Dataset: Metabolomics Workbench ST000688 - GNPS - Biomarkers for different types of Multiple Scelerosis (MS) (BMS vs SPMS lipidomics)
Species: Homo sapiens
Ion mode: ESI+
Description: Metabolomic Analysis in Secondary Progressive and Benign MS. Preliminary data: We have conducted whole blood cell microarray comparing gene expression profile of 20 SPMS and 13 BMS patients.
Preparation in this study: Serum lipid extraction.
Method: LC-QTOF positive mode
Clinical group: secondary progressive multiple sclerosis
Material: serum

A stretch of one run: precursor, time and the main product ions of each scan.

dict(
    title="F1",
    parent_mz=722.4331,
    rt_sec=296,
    peaks=[(100.1141, 0.02), (101.1152, 0.02), (102.0903, 0.02), (102.1280, 0.21), (184.0722, 0.03), (282.2812, 0.01), (468.3520, 0.01), (509.1971, 0.02), (539.4625, 0.05), (565.2488, 0.02), (621.3112, 0.16), (662.4577, 0.01), (663.4537, 0.05), (705.3917, 0.01), (722.4273, 1.00)]
)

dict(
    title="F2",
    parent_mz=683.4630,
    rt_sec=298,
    peaks=[(59.0620, 0.09), (264.2677, 0.07), (265.2686, 0.04), (280.1179, 0.01), (454.1306, 0.03), (478.4510, 0.02), (500.4397, 0.04), (503.4964, 0.04), (509.1948, 0.03), (510.1843, 0.01), (511.1959, 0.03), (521.5126, 0.04), (565.2579, 0.01), (566.2513, 0.03), (567.2541, 0.05), (621.3109, 0.02), (622.3146, 0.05), (623.3160, 0.25), (623.4385, 0.05), (624.4376, 0.08), (643.2902, 0.05), (683.4637, 1.00)]
)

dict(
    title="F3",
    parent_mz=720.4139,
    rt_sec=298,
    peaks=[(100.1121, 0.12), (184.0723, 0.20), (185.0751, 0.04), (437.3143, 0.01), (441.2975, 0.01), (465.3438, 0.04), (466.3481, 0.05), (621.3073, 0.05), (702.5606, 0.02), (718.1492, 0.01), (720.4156, 1.00)]
)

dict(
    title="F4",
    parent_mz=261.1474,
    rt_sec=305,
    peaks=[(98.9761, 1.00), (99.9801, 0.14), (116.9844, 0.05), (140.0005, 0.38), (141.0024, 0.50), (158.9965, 0.25), (159.0318, 0.25), (160.0327, 0.27)]
)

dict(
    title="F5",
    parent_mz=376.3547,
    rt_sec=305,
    peaks=[(98.9761, 0.05), (214.9522, 0.02), (256.9651, 0.47), (274.9759, 0.26), (316.9113, 0.04), (359.1946, 0.05), (376.3531, 1.00)]
)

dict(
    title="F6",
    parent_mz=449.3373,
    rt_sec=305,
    peaks=[(59.0617, 1.00)]
)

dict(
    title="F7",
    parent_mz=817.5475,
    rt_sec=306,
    peaks=[(163.1113, 0.05), (184.0722, 0.05), (219.1739, 0.13), (264.2695, 0.02), (346.1744, 0.04), (364.1901, 0.02), (470.2260, 0.06), (475.2652, 0.02), (493.4809, 0.02), (514.4612, 0.02), (526.2965, 0.05), (576.2733, 0.05), (632.3345, 0.20), (638.4518, 0.04), (670.3940, 0.02), (688.4003, 0.40), (697.5242, 0.07), (744.4604, 0.13), (757.5413, 0.03), (759.5645, 0.05), (800.5228, 0.05), (817.5538, 1.00)]
)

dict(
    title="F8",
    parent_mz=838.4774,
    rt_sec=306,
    peaks=[(184.0712, 0.03), (219.1773, 0.01), (576.2779, 0.01), (597.4815, 0.01), (620.3289, 0.02), (637.4720, 0.02), (638.4489, 0.01), (639.4524, 0.02), (653.5492, 0.03), (655.4804, 0.04), (655.4952, 0.02), (655.5948, 0.02), (675.4130, 0.01), (697.5413, 0.03), (698.5394, 0.07), (778.5040, 0.06), (779.4932, 0.11), (779.5329, 0.01), (779.5842, 0.02), (780.5469, 0.03), (820.5764, 0.01), (838.4793, 1.00)]
)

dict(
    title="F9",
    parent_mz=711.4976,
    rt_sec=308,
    peaks=[(59.0628, 0.09), (124.9967, 0.06), (184.0716, 1.00), (185.0735, 0.30), (186.0769, 0.24), (528.4767, 0.51), (652.4572, 0.47)]
)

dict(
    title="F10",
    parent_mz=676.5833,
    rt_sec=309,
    peaks=[(124.9996, 0.05), (184.0728, 1.00), (185.0757, 0.39), (658.5379, 0.06), (674.3691, 0.03)]
)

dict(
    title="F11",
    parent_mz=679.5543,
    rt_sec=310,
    peaks=[(124.9987, 0.06), (166.0625, 0.02), (184.0719, 0.45), (185.0748, 0.20), (186.0764, 0.17), (187.0803, 0.05), (679.5546, 1.00)]
)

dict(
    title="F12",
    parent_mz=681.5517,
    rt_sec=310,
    peaks=[(468.4753, 0.03), (474.4659, 0.03), (492.4788, 0.02), (498.4848, 0.17), (509.1836, 0.03), (565.2460, 0.03), (621.3088, 0.09), (622.4794, 0.33), (681.5515, 1.00)]
)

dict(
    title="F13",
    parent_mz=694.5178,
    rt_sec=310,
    peaks=[(86.0968, 0.01), (184.0718, 0.01), (236.2349, 0.01), (252.2323, 0.01), (280.2624, 0.02), (419.2444, 0.01), (448.7831, 0.03), (474.4663, 0.10), (475.4667, 0.02), (492.4777, 0.09), (493.4796, 0.02), (498.4799, 0.01), (579.5369, 0.01), (610.3973, 0.01), (624.4060, 0.01), (654.4196, 0.04), (655.4142, 0.01), (662.8462, 0.01), (664.9789, 0.07), (665.4809, 0.05), (692.7862, 0.01), (694.5168, 1.00)]
)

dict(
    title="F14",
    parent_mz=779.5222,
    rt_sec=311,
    peaks=[(104.1068, 0.05), (184.0727, 0.04), (514.4603, 0.16), (638.4531, 0.27), (697.5252, 1.00), (779.5298, 0.94)]
)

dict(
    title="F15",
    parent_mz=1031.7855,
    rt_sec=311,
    peaks=[(448.7819, 0.01), (474.4651, 0.01), (492.4796, 0.01), (664.9824, 0.01), (665.4830, 0.01), (694.5179, 0.10), (695.0193, 0.05), (786.0520, 0.01), (786.5535, 0.01), (837.4840, 0.02), (1028.4482, 0.01), (1028.9584, 0.01), (1031.7877, 1.00)]
)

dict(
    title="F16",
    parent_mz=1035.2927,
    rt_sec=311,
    peaks=[(514.4603, 0.05), (515.4593, 0.03), (638.4512, 0.21), (639.4558, 0.11), (697.5258, 1.00), (698.5293, 0.67), (699.5339, 0.07), (1035.2971, 0.67)]
)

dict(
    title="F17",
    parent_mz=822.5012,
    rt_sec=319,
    peaks=[(184.0722, 0.10), (219.1747, 0.01), (368.1577, 0.02), (386.1669, 0.01), (496.3411, 0.01), (500.4766, 0.01), (525.2527, 0.01), (540.4717, 0.12), (586.3269, 0.03), (604.3298, 0.01), (639.4943, 0.02), (664.4648, 0.06), (719.4112, 0.01), (723.5421, 0.01), (724.5444, 0.01), (763.4299, 0.01), (763.4927, 0.03), (766.4448, 0.01), (804.5546, 0.09), (822.5033, 1.00)]
)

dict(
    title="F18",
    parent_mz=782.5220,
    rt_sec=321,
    peaks=[(184.0723, 1.00), (219.1730, 0.08), (260.1643, 0.08), (303.1693, 0.03), (346.1739, 0.08), (526.3229, 0.03), (540.4761, 0.04), (541.4780, 0.10), (564.3428, 0.10), (599.5072, 0.07), (665.4663, 0.18), (697.5227, 0.04), (700.4840, 0.05), (723.4882, 0.09), (723.5447, 0.08), (724.5450, 0.47), (764.5599, 0.03)]
)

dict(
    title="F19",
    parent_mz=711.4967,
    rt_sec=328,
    peaks=[(528.4753, 0.67), (652.4680, 1.00)]
)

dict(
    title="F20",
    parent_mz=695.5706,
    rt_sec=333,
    peaks=[(482.4919, 0.03), (488.4877, 0.02), (506.4988, 0.01), (512.5005, 0.19), (636.4939, 0.32), (695.5657, 1.00)]
)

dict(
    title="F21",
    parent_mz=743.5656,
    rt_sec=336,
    peaks=[(146.9804, 0.01), (184.0720, 0.07), (185.0753, 0.01), (538.5217, 0.01), (560.5001, 0.14), (684.4929, 0.21), (711.5441, 0.01), (743.5641, 1.00)]
)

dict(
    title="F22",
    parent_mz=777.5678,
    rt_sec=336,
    peaks=[(146.9807, 0.06), (184.0719, 0.31), (185.0754, 0.06), (572.4725, 0.07), (593.4523, 0.14), (594.4568, 1.00), (717.4464, 0.10), (718.4501, 0.85)]
)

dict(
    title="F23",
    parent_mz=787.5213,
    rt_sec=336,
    peaks=[(86.0953, 0.01), (184.0717, 0.20), (185.0766, 0.01), (219.1696, 0.01), (220.1793, 0.01), (221.1775, 0.01), (444.2194, 0.03), (503.2915, 0.02), (602.5203, 0.02), (604.5053, 0.02), (638.4164, 0.01), (646.4920, 0.01), (646.5181, 0.01), (668.4282, 0.03), (727.5660, 0.01), (728.4540, 0.03), (728.5123, 0.01), (769.5554, 0.01), (780.5510, 0.01), (785.0327, 0.02), (787.5266, 1.00)]
)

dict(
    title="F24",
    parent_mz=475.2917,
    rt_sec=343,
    peaks=[(251.0453, 0.42), (307.1079, 0.31), (363.1727, 1.00), (419.2379, 0.19), (475.2973, 0.60)]
)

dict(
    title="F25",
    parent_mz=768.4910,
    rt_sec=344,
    peaks=[(162.9536, 0.09), (184.0720, 1.00), (570.4637, 0.07), (585.4339, 0.07), (585.4805, 0.03), (627.5145, 0.06), (709.4182, 0.65), (709.4945, 0.10), (766.0662, 0.07), (768.4869, 0.99)]
)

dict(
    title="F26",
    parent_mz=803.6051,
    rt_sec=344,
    peaks=[(146.9809, 0.07), (184.0724, 0.24), (219.1729, 0.96), (220.1765, 0.80), (221.1793, 0.20), (413.2630, 0.04), (598.4902, 0.09), (619.4694, 0.15), (620.4724, 1.00), (730.4714, 0.05), (743.4662, 0.10), (744.4645, 0.99), (786.5324, 0.28), (800.9543, 0.04)]
)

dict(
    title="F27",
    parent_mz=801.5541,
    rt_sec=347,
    peaks=[(184.0724, 0.09), (219.1740, 0.77), (784.5253, 0.10), (801.5577, 1.00)]
)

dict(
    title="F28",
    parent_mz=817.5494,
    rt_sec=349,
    peaks=[(120.0208, 0.06), (179.1055, 0.07), (184.0725, 0.21), (219.1733, 0.30), (235.1664, 0.04), (364.1804, 0.03), (441.2398, 0.03), (519.2711, 0.03), (560.2573, 0.05), (582.3552, 0.03), (583.5053, 0.04), (634.4767, 0.03), (688.3919, 0.07), (725.5529, 0.03), (744.4581, 0.09), (744.4797, 0.04), (758.4821, 0.04), (758.5598, 0.04), (759.5662, 0.13), (800.4983, 0.07), (800.6031, 0.02), (817.5421, 1.00)]
)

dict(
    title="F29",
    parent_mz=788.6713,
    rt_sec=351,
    peaks=[(71.0750, 0.01), (86.0970, 0.08), (125.0009, 0.01), (184.0720, 0.22), (198.0879, 0.03), (595.4617, 0.01), (603.5365, 0.09), (647.5051, 0.07), (717.5844, 0.07), (730.5373, 0.01), (786.0164, 0.01), (786.0639, 0.01), (786.1312, 0.01), (788.6635, 1.00)]
)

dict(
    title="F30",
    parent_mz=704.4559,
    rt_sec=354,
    peaks=[(86.0974, 0.03), (124.9997, 0.07), (184.0727, 1.00), (185.0747, 0.41), (686.5684, 0.11), (702.3122, 0.06)]
)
